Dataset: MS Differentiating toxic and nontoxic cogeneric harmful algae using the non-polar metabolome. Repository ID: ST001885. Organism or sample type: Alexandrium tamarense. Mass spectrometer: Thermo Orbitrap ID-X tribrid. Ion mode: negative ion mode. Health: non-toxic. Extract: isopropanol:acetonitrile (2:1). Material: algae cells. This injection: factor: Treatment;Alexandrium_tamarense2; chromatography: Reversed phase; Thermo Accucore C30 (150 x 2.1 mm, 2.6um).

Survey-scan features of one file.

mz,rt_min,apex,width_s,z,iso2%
1123.747,6.60,4.6e5,4,1,-
1071.715,6.60,4.6e5,3,1,-
1205.896,6.60,2.8e5,3,1,-
844.595,6.60,2.4e5,10,-,-
291.008,6.60,1.8e5,11,-,-
1025.587,6.61,2.7e5,6,1,-
1359.879,6.61,2.0e5,2,1,-
1025.697,6.61,1.7e5,2,-,-
1175.745,6.62,1.2e6,4,1,33
866.339,6.62,9.9e5,3,1,8
1061.451,6.62,6.7e5,3,1,108
737.594,6.62,2.9e5,5,1,-
1023.715,6.62,1.8e5,4,-,-
845.688,6.62,1.7e5,4,1,-
930.705,6.63,9.8e5,3,1,25
851.677,6.63,6.8e5,6,1,-
927.697,6.63,3.1e5,3,1,-
763.610,6.63,2.8e5,3,1,-
669.548,6.63,2.4e5,3,-,-
1052.492,6.63,2.2e5,4,1,56
761.594,6.63,1.9e5,4,1,-
771.651,6.63,1.9e5,3,-,-
859.667,6.63,1.8e5,2,1,-
826.665,6.64,6.3e5,7,1,-
1372.763,6.64,3.6e5,3,1,36
898.691,6.64,3.0e5,3,1,-
953.713,6.64,2.8e5,3,1,-
231.932,6.64,2.2e5,10,-,-
1169.919,6.64,1.9e5,3,1,-
593.551,6.65,4.0e5,16,1,-
1033.724,6.65,3.2e5,3,1,-
1149.762,6.65,3.1e5,3,1,40
674.886,6.65,2.8e5,3,2,-
1005.597,6.65,2.6e5,3,-,-
747.723,6.65,2.5e5,4,-,-
695.547,6.65,2.2e5,4,1,-
173.436,6.65,1.7e5,6,-,-
1073.731,6.66,8.0e5,3,1,-
704.583,6.66,7.6e5,3,1,-
777.662,6.66,3.4e5,3,1,-
805.632,6.66,1.8e5,3,-,-
825.662,6.67,1.2e6,7,-,-
1143.701,6.67,7.4e5,4,1,33
1125.762,6.67,4.5e5,3,1,29
1078.712,6.67,4.1e5,4,1,-
1079.715,6.67,2.6e5,4,-,-
803.750,6.68,3.5e5,23,1,-
747.724,6.68,2.7e5,3,-,-
924.707,6.68,2.3e5,4,1,-
989.731,6.68,2.3e5,3,1,-
733.708,6.69,5.4e5,15,1,16
877.693,6.69,2.6e5,7,1,-
999.751,6.69,2.0e5,6,1,-
1039.703,6.69,1.8e5,3,1,-
799.646,6.69,8.5e5,5,1,18
1039.747,6.69,3.7e5,3,1,18
1469.368,6.69,2.5e5,3,1,-
1483.944,6.70,4.3e5,3,1,36
1359.879,6.71,5.7e5,3,1,37
724.610,6.71,2.5e5,3,1,-
973.736,6.71,1.8e5,6,1,-
1987.436,6.71,1.8e5,2,1,87
903.709,6.71,1.8e5,6,1,-
1868.443,6.72,1.3e6,3,1,78
1024.708,6.72,1.1e6,5,1,23
1270.824,6.73,5.3e5,4,1,34
946.692,6.73,4.3e5,4,1,32
705.576,6.73,4.3e5,3,1,-
1021.736,6.73,2.2e5,4,1,-
1045.805,6.75,5.0e5,4,1,30
1001.698,6.76,5.5e5,3,1,-
856.689,6.76,4.3e5,4,1,-
1029.537,6.76,2.4e5,4,1,44
903.636,6.76,2.2e5,4,1,-
1245.826,6.76,1.6e5,3,1,-
1409.894,6.77,8.8e5,3,1,48
887.699,6.77,6.8e5,3,1,16
861.683,6.77,5.0e5,3,1,-
720.371,6.77,3.6e5,3,1,-
1021.451,6.77,2.4e5,4,1,80
1102.766,6.78,2.9e5,3,1,-
527.448,6.78,2.4e5,3,1,-
905.640,6.79,4.2e5,4,1,-
1544.387,6.79,3.5e5,3,1,83
1281.832,6.79,2.9e5,4,1,28
785.575,6.79,2.1e5,4,1,-
1543.387,6.79,1.9e5,3,-,-
939.715,6.79,1.6e5,4,-,-
1309.863,6.80,4.9e5,3,1,40
1101.762,6.80,1.7e5,2,-,-
959.740,6.80,1.7e5,2,-,-
1033.724,6.81,2.6e5,4,1,-
829.693,6.82,1.2e6,3,1,17
1193.750,6.82,5.1e5,4,1,36
689.682,6.82,4.1e5,10,1,-
977.709,6.82,1.8e5,5,1,-
719.692,6.83,4.0e5,14,1,-
1005.756,6.83,4.0e5,3,1,23
791.750,6.83,2.9e5,7,1,24
577.556,6.83,2.6e5,8,1,-
856.712,6.83,2.6e5,3,-,-
831.781,6.83,2.5e5,8,1,-
957.683,6.83,2.5e5,6,1,-
647.598,6.83,2.4e5,4,1,-
643.532,6.83,2.1e5,3,-,-
991.746,6.83,2.0e5,3,-,-
158.975,6.83,1.8e5,6,-,-
649.614,6.83,1.7e5,9,1,-
1051.746,6.84,1.2e6,3,1,24
827.677,6.84,1.0e6,9,1,-
684.547,6.84,7.0e5,3,-,-
775.755,6.84,4.6e5,9,1,17
293.176,6.84,4.3e5,52,-,-
607.567,6.84,3.4e5,4,1,-
845.797,6.84,3.4e5,9,1,-
817.766,6.84,3.3e5,4,1,-
701.549,6.84,3.0e5,3,1,36
607.603,6.84,2.7e5,10,1,-
621.582,6.84,2.3e5,11,1,-
847.776,6.84,2.3e5,7,-,-
661.614,6.84,2.0e5,11,1,-
903.839,6.84,2.0e5,10,1,-
495.479,6.84,1.9e5,5,-,-
747.724,6.85,1.0e6,9,1,-
1183.768,6.85,8.2e5,3,1,31
805.766,6.85,5.9e5,8,1,-
711.559,6.85,3.2e5,3,-,-
789.771,6.85,3.1e5,8,-,-
787.755,6.85,2.9e5,7,1,-
861.792,6.85,2.4e5,17,1,-
889.823,6.85,1.9e5,7,1,-
635.598,6.85,1.8e5,8,-,-
509.495,6.85,1.8e5,7,1,-
773.739,6.85,1.7e5,11,1,-
607.578,6.86,4.4e5,4,1,-
1171.732,6.86,4.1e5,4,1,26
1335.879,6.86,3.5e5,4,1,33
1177.794,6.86,3.3e5,4,1,23
765.619,6.86,2.9e5,3,1,-
1106.742,6.86,2.4e5,4,1,-
593.587,6.86,2.2e5,11,1,-
1196.842,6.86,2.2e5,4,1,-
926.722,6.87,3.7e5,4,1,20
819.781,6.87,2.4e5,9,-,-
231.932,6.87,2.3e5,12,-,-
1617.405,6.87,2.1e5,2,1,-
917.652,6.87,1.9e5,3,1,-
879.709,6.88,1.2e6,5,1,18
1027.725,6.88,2.1e5,7,-,-
1222.858,6.89,6.4e5,4,1,33
905.725,6.89,5.6e5,6,1,22
805.693,6.90,3.9e5,4,1,-
1071.701,6.90,2.0e5,3,1,-
1132.769,6.90,1.9e5,4,-,-
717.713,6.91,1.1e6,13,1,14
1077.762,6.91,4.7e5,4,1,31
1029.729,6.91,2.7e5,4,1,-
1210.857,6.92,4.0e5,3,1,30
1053.794,6.92,1.6e5,7,-,-
1236.873,6.93,6.6e5,3,1,34
1031.745,6.93,4.2e5,3,1,19
761.739,6.93,3.5e5,11,1,19
859.751,6.93,3.1e5,3,1,24
697.580,6.93,2.0e5,3,1,-
158.975,6.94,9.2e5,4,-,-
894.370,6.94,9.0e5,3,1,-
869.559,6.94,7.2e5,3,1,19
885.767,6.94,2.7e5,4,1,23
1073.836,6.94,2.7e5,3,1,-
1222.909,6.94,2.5e5,4,1,-
959.699,6.94,2.4e5,6,1,-
827.677,6.94,2.1e5,3,-,-
591.572,6.94,1.7e5,16,-,-
1692.425,6.94,1.7e5,3,1,-
1052.791,6.96,2.2e5,8,-,-
1081.825,6.97,1.8e5,4,1,-
985.715,6.98,2.4e5,7,1,-
1262.940,6.99,2.1e5,3,1,35
1003.746,6.99,1.9e5,3,1,-
829.693,6.99,1.7e5,5,1,-
1014.775,7.00,2.4e5,4,1,-
1040.791,7.01,9.2e5,3,1,24
1537.901,7.01,5.3e5,3,1,50
731.729,7.01,2.1e5,12,-,-
889.714,7.01,1.8e5,3,1,-
944.736,7.02,4.1e5,4,1,21
993.762,7.02,2.6e5,3,1,-
1121.750,7.03,4.6e5,3,1,26
1094.838,7.03,3.1e5,4,-,-
665.620,7.03,2.0e5,3,1,-
748.403,7.04,2.7e5,3,1,-
1185.784,7.05,4.7e5,4,1,31
945.683,7.05,4.2e5,3,1,22
831.709,7.05,2.5e5,3,1,-
1028.791,7.06,7.1e5,4,1,21
1105.794,7.06,2.8e5,4,1,35
924.731,7.06,2.2e5,4,1,-
1147.765,7.06,2.0e5,4,1,29
1231.840,7.07,3.4e5,4,1,34
1111.768,7.08,4.8e5,4,1,23
605.588,7.09,1.7e5,8,1,-
954.754,7.09,1.7e5,4,1,-
1137.783,7.10,2.3e5,4,1,-
1057.760,7.10,1.6e5,4,1,-
789.771,7.11,6.0e5,9,1,21
1034.789,7.11,5.1e5,4,1,21
817.802,7.11,2.7e5,10,-,-
1009.712,7.11,2.0e5,3,1,-
847.813,7.11,1.9e5,11,1,-
983.697,7.11,1.7e5,4,1,-
713.574,7.12,9.1e5,3,1,13
712.578,7.12,2.5e5,3,-,-
1263.830,7.12,1.6e5,3,1,-
933.756,7.13,4.2e5,3,1,21
926.746,7.13,3.5e5,3,1,-
609.594,7.13,3.4e5,4,1,-
881.724,7.13,1.9e5,4,1,-
887.783,7.14,2.9e5,4,1,20
1148.810,7.15,2.3e5,4,1,31
759.760,7.16,5.4e5,12,-,-
913.798,7.16,2.3e5,4,1,16
1162.825,7.16,1.8e5,4,-,-
1060.768,7.17,2.8e5,4,1,33
944.735,7.17,1.7e5,4,1,24
1565.932,7.18,4.8e5,3,1,52
760.763,7.18,2.7e5,12,-,-
1108.853,7.22,3.6e5,4,1,25
922.402,7.23,5.5e5,4,1,10
158.975,7.23,4.7e5,4,-,-
1465.900,7.25,2.2e5,3,1,49
928.762,7.25,1.6e5,5,1,-
248.961,7.26,1.8e5,14,-,-
1624.150,7.27,2.5e5,4,1,61
1082.838,7.29,5.4e5,8,1,-
1056.822,7.29,2.3e5,4,1,29
1113.783,7.30,3.3e5,4,1,29
1139.799,7.31,1.8e5,3,1,28
831.818,7.35,1.9e5,13,1,-
878.746,7.36,2.2e5,3,1,-
1096.854,7.37,2.9e5,4,1,30
1523.055,7.40,3.7e5,4,1,53
1011.773,7.40,1.7e5,4,1,37
873.683,7.41,1.6e5,4,1,-
1108.854,7.45,2.7e5,4,1,32
1411.959,7.49,6.1e5,4,1,47
1453.932,7.49,3.6e5,4,1,45
801.807,7.50,2.9e5,13,1,17
1588.085,7.50,2.7e5,4,1,53
904.762,7.50,1.8e5,4,1,-
1635.168,7.51,1.6e5,4,1,45
880.741,7.53,4.5e5,4,1,20
1488.054,7.54,3.1e5,4,1,51
950.433,7.55,2.3e5,3,1,16
1514.069,7.56,3.4e5,4,1,43
1477.146,7.61,4.7e5,4,1,59
248.961,7.61,2.7e5,9,-,-
1503.161,7.62,2.7e5,4,1,52
906.778,7.63,2.5e5,4,1,-
1435.993,7.65,5.7e5,4,1,61
1540.085,7.66,2.5e5,4,1,55
1502.069,7.66,2.4e5,4,1,39
1616.116,7.69,2.9e5,3,1,59
1019.845,7.70,2.3e5,4,1,30
1481.963,7.70,1.8e5,3,1,46
1439.991,7.71,3.9e5,4,1,52
995.735,7.76,2.2e5,4,1,-
1516.085,7.80,9.1e5,4,1,55
1542.100,7.81,2.0e5,6,1,-
1530.100,7.91,2.2e5,5,1,43
1519.193,7.94,1.8e5,4,1,59
747.609,7.95,2.4e5,4,-,-
748.616,7.97,2.0e5,5,1,20
1363.992,8.01,2.2e5,4,1,42
1644.169,8.04,4.0e5,4,1,56
1544.117,8.05,2.0e5,5,1,45
299.099,8.26,5.7e5,110,1,-
257.052,8.28,1.7e5,6,-,-
479.091,8.28,1.6e5,7,-,-
345.104,8.29,2.7e5,42,-,-
1333.068,8.35,1.8e5,4,1,37
1359.083,8.35,1.8e5,4,1,46
452.923,8.38,2.1e5,7,-,-
1373.099,8.45,1.7e5,3,1,46
943.761,8.51,1.3e6,5,1,21
1665.958,8.75,1.8e5,295,-,-
384.935,8.80,3.5e5,9,-,-
452.923,8.80,3.1e5,9,-,-
180.973,8.87,2.9e5,11,-,-
248.961,8.90,8.8e5,79,-,-
316.948,8.95,3.8e5,61,-,-
384.935,8.95,3.3e5,22,-,-
520.911,9.02,2.0e5,8,-,-
452.923,9.03,3.7e5,20,-,-
405.017,9.85,1.9e5,52,-,-
373.010,9.87,2.3e5,62,-,-
391.001,9.87,1.7e5,71,-,-
291.008,9.88,1.6e5,48,-,-
455.014,9.89,1.7e5,190,-,-
341.004,9.99,1.8e5,80,-,-
355.019,10.05,1.7e5,49,-,-
437.023,10.07,1.6e5,55,-,-
423.007,10.08,1.7e5,168,-,-
487.020,10.10,1.7e5,161,-,-
593.082,10.22,2.4e5,37,-,-
248.961,10.94,4.9e5,87,-,-
442.894,11.14,3.3e5,88,-,-
306.919,11.30,1.8e5,93,-,-
578.868,11.39,3.4e5,80,-,-
510.882,11.53,3.4e5,86,-,-
374.906,11.55,1.9e5,94,-,-
646.856,11.61,3.4e5,82,-,-
714.844,11.67,3.3e5,80,1,-
782.831,11.68,3.3e5,72,-,-
918.806,11.69,1.9e5,26,-,-
850.819,11.70,2.6e5,57,1,-
724.872,11.73,1.3e6,8,1,4
826.854,11.73,2.3e5,5,-,-
656.885,11.74,1.3e6,8,1,4
792.860,11.74,1.1e6,7,1,-
860.848,11.74,9.0e5,7,1,6
928.835,11.74,6.1e5,7,1,-
996.823,11.74,4.6e5,7,1,-
1064.810,11.74,3.3e5,6,-,-
758.866,11.74,2.7e5,6,-,-
1132.798,11.74,2.1e5,7,-,-
962.829,11.74,1.8e5,6,-,-
1200.786,11.74,1.8e5,6,-,-
384.935,11.75,1.1e6,10,1,-
894.842,11.75,2.1e5,6,-,-
299.099,11.75,3.5e5,5,-,-
180.973,11.75,3.2e5,8,-,-
293.176,11.75,2.9e5,3,-,-
355.019,11.75,1.8e5,8,-,-
316.948,11.77,1.0e6,10,1,-
248.961,11.77,9.7e5,10,1,-
690.879,11.77,2.7e5,7,-,-
158.975,11.86,8.7e5,8,1,4
